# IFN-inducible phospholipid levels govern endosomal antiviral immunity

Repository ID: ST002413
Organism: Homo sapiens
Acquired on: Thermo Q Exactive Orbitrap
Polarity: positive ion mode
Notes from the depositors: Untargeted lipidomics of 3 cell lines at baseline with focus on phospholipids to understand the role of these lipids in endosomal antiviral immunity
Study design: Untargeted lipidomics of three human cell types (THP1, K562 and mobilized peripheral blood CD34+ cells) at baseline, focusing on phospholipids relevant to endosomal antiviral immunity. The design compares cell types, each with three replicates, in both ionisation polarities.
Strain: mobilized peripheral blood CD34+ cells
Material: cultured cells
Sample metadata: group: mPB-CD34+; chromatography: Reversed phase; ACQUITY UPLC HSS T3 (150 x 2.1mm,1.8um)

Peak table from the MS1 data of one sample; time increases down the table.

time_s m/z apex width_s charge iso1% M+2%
9 141.1444 7.9e3 47 - - -
13 613.1590 6.1e3 17 - - -
13 332.8945 7.0e3 9 - - -
17 181.0329 6.7e3 37 - - -
19 132.1343 7.0e3 10 - - -
24 327.2014 6.2e3 35 - - -
27 155.1609 6.1e3 17 - - -
37 202.1439 6.0e3 39 - - -
41 316.8873 6.4e3 20 - - -
48 366.0410 1.4e4 6 - - -
48 141.0912 6.9e3 8 - - -
48 305.0981 2.7e4 4 - - -
48 327.0798 1.3e4 6 - - -
48 132.1437 1.3e4 43 - - -
48 673.0706 7.4e3 4 - - -
48 259.0362 7.4e3 8 - - -
48 155.1601 7.1e3 19 - - -
48 388.0227 7.0e3 4 - - -
48 260.1536 6.5e3 12 - - -
48 263.2371 5.9e3 46 - - -
49 584.0890 8.7e4 5 1 20 -
49 669.0785 7.1e4 9 1 35 54
49 344.0589 4.6e4 11 - - -
49 630.0711 4.6e4 4 1 19 -
49 422.0360 4.3e4 9 - - -
49 589.0447 4.1e4 4 - - -
49 582.0614 3.1e4 4 - - -
49 652.0532 2.1e4 4 - - -
49 611.0265 1.8e4 4 - - -
49 674.0732 1.7e4 4 - - -
49 340.0814 1.5e4 4 - - -
49 567.0626 1.2e4 4 - - -
49 338.0649 1.0e4 4 - - -
49 676.0706 1.0e4 4 - - -
49 155.1610 7.9e3 14 - - -
49 199.9955 7.6e3 7 - - -
49 177.9810 6.5e3 44 - - -
50 164.9206 1.8e4 4 - - -
50 625.1156 1.5e4 4 - - -
50 356.0753 1.0e4 6 - - -
50 693.0569 8.9e3 4 - - -
50 604.0437 8.7e3 4 - - -
52 328.0572 1.7e4 3 - - -
53 194.1175 8.7e4 10 - - -
53 324.0588 8.0e4 5 - - -
53 489.1145 6.6e4 5 - - -
53 447.0676 6.1e4 3 - - -
53 635.1412 4.5e4 9 - - -
53 354.0955 4.3e4 5 - - -
53 279.0412 4.3e4 5 - - -
53 355.0678 4.1e4 4 - - -
53 335.0732 4.0e4 5 - - -
53 170.0423 3.5e4 3 - - -
53 370.0522 3.1e4 4 - - -
53 261.0368 2.9e4 4 - - -
53 484.1167 2.5e4 5 - - -
53 473.1194 2.4e4 3 - - -
53 426.9912 1.8e4 7 - - -
53 212.0430 1.5e4 5 - - -
53 236.9567 9.6e4 5 - - -
53 300.0879 9.2e4 5 - - -
53 364.1165 9.0e4 5 - - -
53 211.1934 9.0e4 5 - - -
53 131.0240 8.4e4 5 - - -
53 336.8938 8.3e4 5 - - -
53 325.0429 7.3e4 5 - - -
53 378.9403 7.2e4 4 - - -
53 364.0643 6.6e4 5 - - -
53 195.1227 6.3e4 5 - - -
53 460.8240 6.2e4 4 - - -
53 402.2123 5.5e4 5 - - -
53 427.0948 5.1e4 5 - - -
53 144.9821 4.7e4 5 - - -
53 449.8322 4.5e4 5 - - -
53 307.1498 4.2e4 5 - - -
53 358.8750 4.1e4 3 - - -
53 238.9522 3.9e4 5 - - -
53 304.0662 3.9e4 11 - - -
53 270.1545 3.5e4 4 - - -
53 344.0792 3.4e4 3 - - -
53 243.1827 3.2e4 4 - - -
53 222.0376 3.0e4 5 - - -
53 290.0976 2.9e4 5 - - -
53 349.0547 2.8e4 5 - - -
53 450.0187 2.3e4 3 - - -
53 236.9946 2.3e4 5 - - -
53 283.0186 2.3e4 5 - - -
53 351.8546 2.2e4 5 - - -
53 277.1031 1.8e4 7 - - -
53 276.0714 1.6e4 9 - - -
53 444.0311 1.5e4 5 - - -
55 294.9047 8.4e4 5 - - -
55 308.0910 8.2e4 5 - - -
55 391.8835 7.9e4 5 - - -
55 334.9333 7.4e4 5 - - -
55 392.9421 7.2e4 5 - - -
55 204.0865 7.0e4 9 - - -
55 206.1022 6.4e4 5 - - -
55 335.9918 6.1e4 5 - - -
55 165.0756 6.1e4 4 - - -
55 376.9649 5.6e4 5 - - -
55 357.9338 5.4e4 5 - - -
55 314.1808 5.3e4 4 - - -
55 508.0025 4.8e4 4 - - -
55 255.1007 4.5e4 5 - - -
55 306.1294 4.5e4 5 - - -
55 176.0552 4.5e4 4 - - -
55 247.0575 4.5e4 5 - - -
55 274.0918 4.2e4 5 - - -
55 310.1127 3.8e4 4 - - -
55 452.8436 3.8e4 5 - - -
55 231.0971 3.4e4 5 - - -
55 402.2320 3.3e4 4 - - -
55 273.9309 3.3e4 4 - - -
55 436.8658 3.0e4 5 - - -
55 320.0139 3.0e4 5 - - -
55 149.0574 2.9e4 4 - - -
55 177.9574 2.8e4 5 - - -
55 138.0549 2.8e4 5 - - -
55 393.8785 2.7e4 5 - - -
55 293.0974 2.4e4 4 - - -
55 354.8661 2.4e4 5 - - -
55 292.1026 2.4e4 3 - - -
55 300.9835 2.1e4 4 - - -
55 353.9648 1.8e4 4 - - -
55 155.1066 1.6e4 4 - - -
55 355.0231 1.5e4 3 - - -
55 136.0616 1.0e5 5 - - -
55 189.0868 9.3e4 4 - - -
55 294.9375 8.1e4 4 - - -
55 190.1072 7.8e4 4 - - -
55 332.8839 7.1e4 5 - - -
55 448.8337 5.0e4 4 - - -
55 322.9928 4.4e4 4 - - -
55 490.8912 3.9e4 4 - - -
55 266.9668 3.6e4 4 - - -
55 172.0603 3.5e4 4 - - -
55 225.9408 3.5e4 4 - - -
55 328.9672 3.2e4 4 - - -
55 186.0760 3.0e4 5 - - -
55 242.1748 3.0e4 5 - - -
55 588.8674 2.7e4 4 - - -
55 294.9654 2.6e4 5 - - -
55 158.0447 2.5e4 3 - - -
55 378.1325 2.3e4 3 - - -
55 182.1022 2.1e4 3 - - -
55 131.0339 2.1e4 3 - - -
55 703.8718 2.0e4 4 - - -
55 191.0913 2.0e4 3 - - -
55 293.9447 1.8e4 5 - - -
55 240.2279 1.8e4 4 - - -
55 401.3416 1.8e4 5 - - -
55 158.1175 1.7e4 7 - - -
56 238.0150 9.2e4 5 - - -
56 284.2218 7.6e4 4 - - -
56 392.9146 7.2e4 4 - - -
56 253.1279 5.5e4 4 - - -
56 213.9873 5.0e4 3 - - -
56 409.9412 4.4e4 4 - - -
56 354.9615 3.8e4 5 - - -
56 162.0759 3.0e4 3 - - -
56 350.8564 2.3e4 4 - - -
56 244.1904 2.1e4 4 - - -
56 157.0607 1.9e4 4 - - -
56 146.9802 1.8e4 4 - - -
56 171.1126 1.8e4 5 - - -
66 495.0198 1.0e5 5 - - -
67 166.9341 1.0e5 5 - - -
67 228.0370 8.9e4 5 - - -
67 360.9469 9.1e4 3 - - -
67 546.9759 8.1e4 3 - - -
67 472.9134 7.5e4 3 - - -
67 464.9728 6.7e4 3 - - -
67 492.8585 6.3e4 3 - - -
67 434.9005 6.3e4 3 - - -
67 288.8600 6.2e4 4 - - -
67 364.8294 5.9e4 3 - - -
67 220.8962 4.8e4 3 - - -
67 164.9223 4.3e4 5 - - -
68 300.8627 1.0e5 5 - - -
68 332.9521 8.9e4 4 - - -
68 244.8965 8.5e4 4 - - -
68 249.0111 8.5e4 4 - - -
68 413.0170 7.8e4 3 - - -
68 300.9668 7.7e4 3 - - -
68 328.8526 7.7e4 5 - - -
68 410.8551 7.4e4 4 - - -
68 247.0040 6.8e4 5 - - -
68 359.2402 6.6e4 7 - - -
68 202.9434 6.4e4 4 - - -
68 598.9898 6.0e4 3 - - -
68 322.8446 6.0e4 4 - - -
68 278.8808 5.3e4 5 - - -
68 472.9600 4.8e4 3 - - -
68 414.9548 4.4e4 3 - - -
68 324.9646 4.2e4 3 - - -
68 176.0657 4.1e4 4 - - -
69 156.0786 9.0e4 5 - - -
69 153.0635 8.0e4 7 - - -
69 233.0786 6.0e4 6 - - -
